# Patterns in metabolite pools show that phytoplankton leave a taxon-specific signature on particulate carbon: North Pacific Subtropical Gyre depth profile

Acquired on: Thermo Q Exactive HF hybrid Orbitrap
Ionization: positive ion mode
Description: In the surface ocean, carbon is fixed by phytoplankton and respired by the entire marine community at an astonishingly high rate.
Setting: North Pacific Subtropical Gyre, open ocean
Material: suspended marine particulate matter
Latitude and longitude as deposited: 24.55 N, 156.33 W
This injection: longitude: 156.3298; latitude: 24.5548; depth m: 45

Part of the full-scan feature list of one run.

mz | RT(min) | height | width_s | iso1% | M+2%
278.901 | 0.76 | 3.6e5 | 4 | - | -
232.908 | 0.76 | 3.3e5 | 3 | - | -
182.058 | 0.76 | 2.8e5 | 2 | - | -
287.897 | 0.76 | 2.7e5 | 3 | - | -
95.546 | 0.76 | 2.6e5 | 7 | - | -
289.894 | 0.76 | 2.2e5 | 3 | - | -
346.889 | 0.76 | 2.2e5 | 3 | - | -
162.076 | 0.76 | 4.3e5 | 2 | - | -
102.533 | 0.76 | 1.9e5 | 4 | - | -
142.035 | 0.77 | 3.5e5 | 3 | - | -
206.139 | 0.77 | 2.8e5 | 2 | - | -
91.028 | 0.77 | 2.4e5 | 4 | - | -
148.061 | 0.77 | 1.8e5 | 5 | - | -
416.795 | 0.77 | 1.7e5 | 2 | - | -
273.095 | 0.77 | 6.1e5 | 2 | - | -
291.105 | 0.77 | 5.4e5 | 3 | - | -
189.124 | 0.77 | 4.1e5 | 2 | - | -
170.069 | 0.77 | 3.6e5 | 3 | - | -
120.066 | 0.77 | 3.1e5 | 4 | - | -
120.102 | 0.77 | 2.7e5 | 2 | - | -
130.050 | 0.77 | 2.7e5 | 2 | - | -
114.040 | 0.77 | 2.6e5 | 3 | - | -
158.129 | 0.77 | 2.4e5 | 3 | - | -
144.113 | 0.77 | 2.1e5 | 7 | - | -
197.090 | 0.77 | 2.1e5 | 2 | - | -
149.092 | 0.77 | 1.8e5 | 3 | - | -
116.107 | 0.77 | 1.3e5 | 9 | - | -
180.895 | 0.77 | 1.3e5 | 7 | - | -
129.103 | 0.78 | 6.5e5 | 3 | - | -
170.118 | 0.78 | 6.1e5 | 2 | - | -
113.108 | 0.78 | 5.8e5 | 2 | - | -
119.082 | 0.78 | 4.8e5 | 9 | - | -
130.134 | 0.78 | 4.8e5 | 2 | - | -
133.098 | 0.78 | 4.6e5 | 5 | - | -
131.118 | 0.78 | 4.0e5 | 2 | - | -
148.097 | 0.78 | 3.8e5 | 2 | - | -
147.113 | 0.78 | 3.8e5 | 3 | - | -
143.118 | 0.78 | 2.9e5 | 2 | - | -
290.867 | 0.78 | 2.9e5 | 4 | - | -
428.761 | 0.78 | 2.9e5 | 2 | - | -
181.072 | 0.78 | 2.7e5 | 8 | - | -
158.081 | 0.78 | 2.7e5 | 2 | - | -
145.097 | 0.78 | 2.7e5 | 4 | - | -
218.139 | 0.78 | 2.6e5 | 1 | - | -
124.038 | 0.78 | 2.6e5 | 8 | - | -
130.087 | 0.78 | 2.5e5 | 4 | - | -
101.108 | 0.78 | 2.4e5 | 3 | - | -
290.849 | 0.78 | 2.3e5 | 3 | - | -
148.043 | 0.78 | 2.2e5 | 3 | - | -
430.758 | 0.78 | 1.9e5 | 2 | - | -
348.807 | 0.78 | 1.7e5 | 2 | - | -
426.763 | 0.78 | 1.7e5 | 2 | - | -
223.064 | 0.78 | 1.7e5 | 1 | - | -
246.145 | 0.78 | 1.6e5 | 2 | - | -
486.719 | 0.78 | 1.6e5 | 2 | - | -
201.074 | 0.78 | 1.5e5 | 3 | - | -
152.042 | 0.78 | 1.5e5 | 4 | - | -
140.118 | 0.78 | 1.2e5 | 5 | - | -
204.123 | 0.78 | 5.2e5 | 3 | - | -
260.936 | 0.78 | 3.9e5 | 7 | - | -
360.773 | 0.78 | 3.8e5 | 2 | - | -
300.817 | 0.78 | 3.7e5 | 3 | - | -
280.838 | 0.78 | 3.5e5 | 9 | - | -
262.933 | 0.78 | 3.3e5 | 7 | - | -
217.895 | 0.78 | 3.0e5 | 7 | - | -
213.124 | 0.78 | 2.9e5 | 2 | - | -
362.770 | 0.78 | 2.4e5 | 2 | - | -
418.732 | 0.78 | 2.3e5 | 2 | - | -
358.776 | 0.78 | 2.2e5 | 2 | - | -
282.835 | 0.78 | 2.2e5 | 7 | - | -
219.134 | 0.78 | 2.1e5 | 2 | - | -
336.860 | 0.78 | 2.1e5 | 3 | - | -
156.113 | 0.78 | 2.1e5 | 4 | - | -
304.914 | 0.78 | 2.0e5 | 6 | - | -
191.054 | 0.78 | 1.9e5 | 2 | - | -
321.846 | 0.78 | 1.8e5 | 2 | - | -
440.726 | 0.78 | 1.8e5 | 2 | - | -
340.794 | 0.78 | 1.8e5 | 5 | - | -
338.797 | 0.78 | 1.8e5 | 2 | - | -
246.853 | 0.78 | 1.6e5 | 5 | - | -
318.792 | 0.78 | 1.4e5 | 2 | - | -
233.872 | 0.78 | 1.4e5 | 6 | - | -
302.917 | 0.78 | 1.4e5 | 6 | - | -
159.113 | 0.78 | 1.3e5 | 3 | - | -
214.943 | 0.78 | 1.2e5 | 5 | - | -
156.984 | 0.79 | 4.1e5 | 5 | - | -
183.034 | 0.79 | 3.9e5 | 7 | - | -
312.783 | 0.79 | 3.5e5 | 2 | - | -
357.166 | 0.79 | 3.4e5 | 2 | - | -
231.971 | 0.79 | 3.4e5 | 11 | - | -
316.777 | 0.79 | 3.3e5 | 2 | - | -
374.736 | 0.79 | 3.2e5 | 2 | - | -
304.811 | 0.79 | 3.2e5 | 2 | - | -
372.739 | 0.79 | 3.2e5 | 2 | - | -
114.559 | 0.79 | 2.8e5 | 7 | - | -
268.872 | 0.79 | 2.8e5 | 7 | - | -
198.011 | 0.79 | 2.2e5 | 5 | - | -
430.698 | 0.79 | 2.1e5 | 5 | - | -
432.695 | 0.79 | 2.0e5 | 5 | - | -
420.729 | 0.79 | 1.9e5 | 1 | - | -
370.742 | 0.79 | 1.9e5 | 6 | - | -
166.054 | 0.79 | 1.8e5 | 2 | - | -
288.851 | 0.79 | 1.8e5 | 6 | - | -
277.850 | 0.79 | 1.8e5 | 6 | - | -
408.703 | 0.79 | 1.7e5 | 5 | - | -
231.875 | 0.79 | 1.6e5 | 6 | - | -
410.700 | 0.79 | 1.6e5 | 6 | - | -
158.981 | 0.79 | 1.6e5 | 3 | - | -
177.058 | 0.79 | 1.5e5 | 2 | - | -
173.916 | 0.79 | 1.4e5 | 6 | - | -
219.892 | 0.79 | 1.4e5 | 6 | - | -
308.763 | 0.79 | 1.3e5 | 6 | - | -
113.071 | 0.79 | 6.4e5 | 5 | - | -
127.039 | 0.79 | 5.8e5 | 1 | - | -
176.033 | 0.79 | 5.6e5 | 3 | - | -
136.001 | 0.79 | 4.5e5 | 9 | - | -
152.141 | 0.79 | 4.4e5 | 2 | - | -
247.129 | 0.79 | 3.9e5 | 2 | - | -
127.087 | 0.79 | 2.6e5 | 7 | - | -
178.030 | 0.79 | 2.2e5 | 3 | - | -
128.082 | 0.79 | 1.8e5 | 6 | - | -
215.089 | 0.79 | 1.7e5 | 3 | - | -
153.077 | 0.79 | 1.6e5 | 1 | - | -
137.998 | 0.79 | 1.4e5 | 14 | - | -
102.553 | 0.79 | 1.3e5 | 1 | - | -
221.942 | 0.79 | 1.2e5 | 12 | - | -
114.067 | 0.80 | 3.8e5 | 6 | - | -
91.045 | 0.80 | 3.1e5 | 3 | - | -
111.559 | 0.80 | 2.4e5 | 3 | - | -
116.082 | 0.80 | 2.0e5 | 7 | - | -
260.197 | 0.80 | 1.5e5 | 2 | - | -
248.961 | 0.80 | 2.0e5 | 1 | - | -
362.881 | 0.80 | 1.2e5 | 1 | - | -
246.964 | 0.81 | 6.1e5 | 2 | - | -
122.072 | 0.81 | 4.7e5 | 2 | - | -
244.093 | 0.81 | 4.4e5 | 2 | - | -
200.041 | 0.81 | 4.4e5 | 2 | - | -
198.008 | 0.81 | 4.2e5 | 2 | - | -
244.014 | 0.81 | 4.1e5 | 2 | - | -
298.097 | 0.81 | 3.9e5 | 2 | - | -
191.034 | 0.81 | 3.7e5 | 2 | - | -
228.036 | 0.81 | 3.6e5 | 2 | - | -
399.145 | 0.81 | 3.6e5 | 2 | - | -
243.059 | 0.81 | 3.1e5 | 2 | - | -
242.939 | 0.81 | 3.1e5 | 2 | - | -
304.922 | 0.81 | 2.8e5 | 2 | - | -
127.073 | 0.81 | 2.7e5 | 1 | - | -
165.051 | 0.81 | 2.7e5 | 3 | - | -
224.982 | 0.81 | 2.7e5 | 1 | - | -
209.045 | 0.81 | 2.6e5 | 2 | - | -
200.076 | 0.81 | 2.5e5 | 1 | - | -
229.079 | 0.81 | 2.4e5 | 2 | - | -
239.989 | 0.81 | 2.3e5 | 2 | - | -
177.051 | 0.81 | 2.2e5 | 1 | - | -
115.051 | 0.81 | 2.2e5 | 7 | - | -
246.011 | 0.81 | 2.1e5 | 2 | - | -
300.036 | 0.81 | 1.9e5 | 2 | - | -
100.113 | 0.81 | 1.8e5 | 2 | - | -
254.043 | 0.81 | 1.8e5 | 2 | - | -
228.082 | 0.81 | 1.8e5 | 1 | - | -
282.928 | 0.81 | 1.7e5 | 1 | - | -
216.519 | 0.81 | 1.7e5 | 1 | - | -
306.920 | 0.81 | 1.6e5 | 1 | - | -
220.957 | 0.81 | 1.5e5 | 1 | - | -
338.950 | 0.81 | 1.5e5 | 1 | - | -
350.916 | 0.81 | 1.4e5 | 1 | - | -
364.878 | 0.81 | 1.1e5 | 1 | - | -
99.980 | 0.81 | 1.0e5 | 5 | - | -
237.032 | 0.81 | 5.2e5 | 2 | - | -
226.550 | 0.81 | 4.9e5 | 2 | - | -
208.530 | 0.81 | 4.3e5 | 2 | - | -
392.035 | 0.81 | 4.1e5 | 2 | - | -
145.109 | 0.81 | 3.8e5 | 2 | - | -
136.062 | 0.81 | 3.8e5 | 3 | - | -
166.087 | 0.81 | 2.8e5 | 2 | - | -
239.034 | 0.81 | 2.2e5 | 2 | - | -
454.979 | 0.81 | 2.1e5 | 2 | - | -
187.009 | 0.81 | 2.1e5 | 2 | - | -
126.067 | 0.81 | 2.0e5 | 2 | - | -
421.031 | 0.81 | 2.0e5 | 2 | - | -
260.946 | 0.81 | 1.8e5 | 1 | - | -
234.539 | 0.81 | 1.7e5 | 1 | - | -
206.037 | 0.81 | 1.7e5 | 1 | - | -
443.013 | 0.81 | 1.6e5 | 2 | - | -
266.075 | 0.81 | 1.6e5 | 1 | - | -
138.103 | 0.81 | 1.5e5 | 6 | - | -
205.020 | 0.81 | 1.5e5 | 1 | - | -
270.975 | 0.81 | 1.5e5 | 1 | - | -
154.098 | 0.81 | 1.3e5 | 5 | - | -
300.898 | 0.81 | 1.3e5 | 1 | - | -
180.575 | 0.82 | 2.3e5 | 5 | - | -
198.965 | 0.82 | 3.1e5 | 7 | - | -
156.085 | 0.82 | 2.1e5 | 3 | - | -
97.040 | 0.82 | 1.5e5 | 3 | - | -
172.108 | 0.82 | 1.0e5 | 5 | - | -
213.983 | 0.82 | 9.1e4 | 3 | - | -
190.848 | 0.82 | 7.7e4 | 4 | - | -
251.940 | 0.83 | 4.9e5 | 4 | - | -
294.782 | 0.83 | 3.1e5 | 6 | - | -
215.897 | 0.83 | 2.8e5 | 7 | - | -
232.830 | 0.83 | 2.1e5 | 7 | - | -
273.856 | 0.83 | 1.9e5 | 6 | - | -
169.978 | 0.83 | 1.8e5 | 6 | - | -
176.868 | 0.83 | 1.7e5 | 6 | - | -
157.939 | 0.83 | 1.7e5 | 6 | - | -
171.993 | 0.83 | 1.7e5 | 4 | - | -
175.949 | 0.83 | 1.6e5 | 7 | - | -
250.804 | 0.83 | 1.5e5 | 4 | - | -
267.918 | 0.83 | 1.2e5 | 4 | - | -
245.936 | 0.83 | 1.2e5 | 4 | - | -
348.807 | 0.83 | 1.1e5 | 4 | - | -
313.911 | 0.83 | 1.0e5 | 4 | - | -
304.829 | 0.83 | 9.6e4 | 3 | - | -
420.729 | 0.83 | 9.2e4 | 4 | - | -
412.697 | 0.83 | 8.7e4 | 3 | - | -
328.828 | 0.83 | 8.2e4 | 4 | - | -
478.688 | 0.83 | 7.1e4 | 3 | - | -
141.066 | 0.84 | 4.3e5 | 3 | - | -
290.788 | 0.84 | 2.3e5 | 6 | - | -
199.988 | 0.84 | 1.9e5 | 4 | - | -
224.877 | 0.84 | 1.7e5 | 8 | - | -
247.956 | 0.84 | 1.4e5 | 6 | - | -
321.846 | 0.84 | 1.3e5 | 4 | - | -
192.882 | 0.84 | 1.1e5 | 4 | - | -
162.003 | 0.84 | 1.1e5 | 3 | - | -
468.659 | 0.84 | 1.0e5 | 3 | - | -
396.816 | 0.84 | 9.8e4 | 4 | - | -
398.753 | 0.84 | 9.0e4 | 4 | - | -
310.760 | 0.84 | 8.6e4 | 3 | - | -
185.942 | 0.84 | 8.5e4 | 3 | - | -
194.118 | 0.84 | 8.3e4 | 3 | - | -
237.021 | 0.84 | 8.2e4 | 3 | - | -
148.936 | 0.84 | 7.5e4 | 10 | - | -
323.844 | 0.84 | 7.4e4 | 3 | - | -
226.891 | 0.84 | 6.5e4 | 3 | - | -
96.045 | 0.84 | 3.7e5 | 2 | - | -
142.098 | 0.84 | 3.1e5 | 7 | - | -
352.741 | 0.84 | 3.0e5 | 7 | - | -
234.827 | 0.84 | 2.8e5 | 7 | - | -
109.077 | 0.84 | 2.3e5 | 6 | - | -
177.946 | 0.84 | 1.2e5 | 21 | - | -
290.867 | 0.84 | 1.2e5 | 4 | - | -
208.994 | 0.84 | 1.1e5 | 3 | - | -
135.077 | 0.84 | 1.0e5 | 4 | - | -
150.103 | 0.84 | 9.6e4 | 2 | - | -
326.831 | 0.84 | 9.5e4 | 3 | - | -
223.940 | 0.84 | 8.1e4 | 13 | - | -
300.877 | 0.84 | 8.1e4 | 4 | - | -
398.734 | 0.84 | 7.7e4 | 2 | - | -
167.068 | 0.84 | 6.8e4 | 2 | - | -
112.076 | 0.84 | 6.7e4 | 5 | - | -
163.012 | 0.84 | 6.4e4 | 3 | - | -
222.879 | 0.85 | 5.9e5 | 10 | - | -
292.785 | 0.85 | 4.1e5 | 5 | - | -
229.958 | 0.85 | 2.9e5 | 4 | - | -
201.124 | 0.85 | 2.9e5 | 2 | - | -
228.924 | 0.85 | 2.3e5 | 19 | - | -
248.953 | 0.85 | 2.2e5 | 7 | - | -
123.055 | 0.85 | 1.6e5 | 4 | - | -
186.113 | 0.85 | 1.6e5 | 4 | - | -
316.978 | 0.85 | 1.4e5 | 4 | - | -
394.819 | 0.85 | 1.2e5 | 4 | - | -
297.933 | 0.85 | 1.1e5 | 4 | - | -
211.003 | 0.85 | 1.1e5 | 10 | - | -
358.776 | 0.85 | 1.1e5 | 4 | - | -
488.656 | 0.85 | 9.0e4 | 3 | - | -
289.894 | 0.85 | 9.0e4 | 2 | - | -
148.097 | 0.85 | 8.9e4 | 2 | - | -
248.807 | 0.85 | 8.8e4 | 4 | - | -
291.831 | 0.85 | 8.7e4 | 3 | - | -
227.923 | 0.85 | 8.4e4 | 4 | - | -
185.034 | 0.85 | 8.1e4 | 2 | - | -
279.901 | 0.85 | 7.5e4 | 5 | - | -
142.901 | 0.85 | 7.5e4 | 3 | - | -
169.145 | 0.85 | 7.5e4 | 2 | - | -
396.756 | 0.85 | 7.3e4 | 3 | - | -
177.996 | 0.85 | 7.2e4 | 4 | - | -
346.810 | 0.85 | 7.1e4 | 2 | - | -
466.662 | 0.85 | 6.5e4 | 1 | - | -
110.021 | 0.85 | 6.1e5 | 8 | - | -
103.087 | 0.85 | 6.0e5 | 8 | - | -
140.082 | 0.85 | 4.6e5 | 6 | - | -
100.088 | 0.85 | 3.0e5 | 9 | - | -
350.744 | 0.85 | 3.0e5 | 4 | - | -
275.853 | 0.85 | 2.7e5 | 6 | - | -
200.963 | 0.85 | 2.6e5 | 6 | - | -
112.087 | 0.85 | 1.9e5 | 3 | - | -
348.747 | 0.85 | 1.6e5 | 6 | - | -
154.014 | 0.85 | 1.5e5 | 5 | - | -
354.738 | 0.85 | 1.4e5 | 4 | - | -
167.129 | 0.85 | 1.1e5 | 4 | - | -
296.780 | 0.85 | 1.1e5 | 6 | - | -
244.024 | 0.85 | 1.0e5 | 4 | - | -
158.093 | 0.85 | 9.9e4 | 4 | - | -
526.618 | 0.85 | 9.6e4 | 4 | - | -
339.069 | 0.85 | 9.5e4 | 67 | - | -
382.767 | 0.85 | 9.0e4 | 3 | - | -
152.118 | 0.85 | 8.8e4 | 2 | - | -
490.653 | 0.85 | 8.4e4 | 3 | - | -
332.955 | 0.85 | 8.0e4 | 1 | - | -
193.974 | 0.85 | 7.8e4 | 2 | - | -
354.089 | 0.85 | 7.6e4 | 3 | - | -
428.700 | 0.85 | 7.1e4 | 4 | - | -
139.098 | 0.86 | 1.3e5 | 6 | - | -
174.527 | 0.86 | 1.2e5 | 4 | - | -
170.093 | 0.86 | 8.7e4 | 4 | - | -
129.066 | 0.86 | 4.4e5 | 4 | - | -
215.016 | 0.86 | 1.5e5 | 4 | - | -
128.071 | 0.86 | 7.2e4 | 5 | - | -
236.998 | 0.86 | 6.8e4 | 2 | - | -
194.041 | 0.87 | 1.1e5 | 4 | - | -
413.015 | 0.87 | 6.0e4 | 2 | - | -
369.051 | 0.87 | 2.3e5 | 3 | - | -
391.033 | 0.87 | 1.5e5 | 4 | - | -
226.992 | 0.87 | 8.7e4 | 3 | - | -
272.866 | 0.87 | 6.3e4 | 2 | - | -
233.939 | 0.87 | 5.8e4 | 3 | - | -
134.045 | 0.88 | 8.4e4 | 4 | - | -
111.117 | 0.88 | 7.7e4 | 5 | - | -
252.046 | 0.88 | 6.3e4 | 6 | - | -
118.972 | 0.88 | 6.1e4 | 4 | - | -
109.029 | 0.88 | 2.3e5 | 3 | - | -
123.055 | 0.88 | 2.2e5 | 4 | - | -
175.119 | 0.88 | 1.2e5 | 4 | - | -
144.605 | 0.88 | 1.1e5 | 2 | - | -
168.102 | 0.88 | 9.7e4 | 3 | - | -
214.907 | 0.88 | 7.7e4 | 2 | - | -
97.029 | 0.88 | 6.8e4 | 2 | - | -
156.949 | 0.89 | 3.4e5 | 4 | - | -
195.025 | 0.89 | 3.3e5 | 4 | - | -
270.929 | 0.89 | 1.0e5 | 3 | - | -
150.028 | 0.89 | 8.4e4 | 3 | - | -
161.096 | 0.89 | 7.9e4 | 5 | - | -
107.086 | 0.89 | 5.4e4 | 2 | - | -
212.074 | 0.89 | 4.2e5 | 105 | - | -
219.048 | 0.89 | 2.9e5 | 3 | - | -
150.078 | 0.89 | 2.3e5 | 2 | - | -
182.136 | 0.89 | 2.2e5 | 5 | - | -
134.967 | 0.89 | 2.0e5 | 4 | - | -
223.064 | 0.89 | 1.4e5 | 10 | - | -
99.081 | 0.89 | 1.1e5 | 112 | - | -
239.034 | 0.89 | 9.0e4 | 6 | - | -
248.051 | 0.89 | 8.3e4 | 4 | - | -
101.097 | 0.89 | 8.2e4 | 2 | - | -
167.107 | 0.89 | 7.8e4 | 4 | - | -
448.351 | 0.89 | 7.7e4 | 2 | - | -
169.123 | 0.89 | 7.5e4 | 2 | - | -
143.070 | 0.89 | 7.4e4 | 1 | - | -
149.941 | 0.89 | 7.2e4 | 2 | - | -
235.170 | 0.89 | 6.8e4 | 4 | - | -
279.159 | 0.89 | 6.0e4 | 2 | - | -
152.017 | 0.89 | 5.9e4 | 2 | - | -
190.144 | 0.90 | 6.5e5 | 2 | - | -
172.088 | 0.90 | 5.0e5 | 1 | - | -
332.076 | 0.90 | 4.7e5 | 1 | - | -
189.074 | 0.90 | 4.5e5 | 2 | - | -
107.071 | 0.90 | 4.2e5 | 1 | - | -
210.059 | 0.90 | 4.1e5 | 193 | - | -
154.077 | 0.90 | 3.7e5 | 1 | - | -
228.098 | 0.90 | 3.5e5 | 1 | - | -
307.084 | 0.90 | 3.3e5 | 1 | - | -
172.133 | 0.90 | 3.3e5 | 2 | - | -
231.117 | 0.90 | 3.1e5 | 2 | - | -
111.045 | 0.90 | 3.0e5 | 2 | - | -
113.024 | 0.90 | 2.7e5 | 3 | - | -
99.045 | 0.90 | 2.6e5 | 4 | - | -
123.014 | 0.90 | 2.5e5 | 2 | - | -
156.014 | 0.90 | 2.5e5 | 2 | - | -
174.025 | 0.90 | 2.5e5 | 1 | - | -
230.085 | 0.90 | 2.4e5 | 6 | - | -
147.031 | 0.90 | 1.9e5 | 5 | - | -
199.170 | 0.90 | 1.9e5 | 53 | - | -
148.028 | 0.90 | 1.8e5 | 7 | - | -
188.023 | 0.90 | 1.8e5 | 2 | - | -
250.080 | 0.90 | 1.8e5 | 1 | - | -
101.060 | 0.90 | 1.5e5 | 10 | - | -
109.102 | 0.90 | 1.4e5 | 152 | - | -
155.107 | 0.90 | 1.3e5 | 8 | - | -
162.008 | 0.90 | 1.1e5 | 7 | - | -
130.024 | 0.90 | 1.0e5 | 13 | - | -
144.139 | 0.90 | 1.0e5 | 3 | - | -
196.097 | 0.90 | 9.3e4 | 1 | - | -
113.097 | 0.90 | 8.4e4 | 2 | - | -
185.154 | 0.90 | 7.8e4 | 3 | - | -
111.081 | 0.90 | 7.3e4 | 3 | - | -
125.060 | 0.90 | 7.1e4 | 2 | - | -
146.093 | 0.90 | 5.5e4 | 2 | - | -
244.130 | 0.90 | 5.5e5 | 2 | - | -
133.099 | 0.90 | 5.3e5 | 2 | - | -
348.071 | 0.90 | 2.3e5 | 1 | - | -
182.118 | 0.90 | 2.1e5 | 2 | - | -
345.046 | 0.90 | 1.8e5 | 1 | - | -
370.053 | 0.90 | 1.6e5 | 1 | - | -
208.635 | 0.90 | 1.5e5 | 2 | - | -
233.006 | 0.90 | 1.4e5 | 2 | - | -
123.117 | 0.90 | 7.1e4 | 2 | - | -
204.079 | 0.91 | 4.6e5 | 2 | - | -
183.077 | 0.91 | 3.8e5 | 1 | - | -
182.068 | 0.91 | 3.5e5 | 2 | - | -
110.061 | 0.91 | 2.7e5 | 2 | - | -
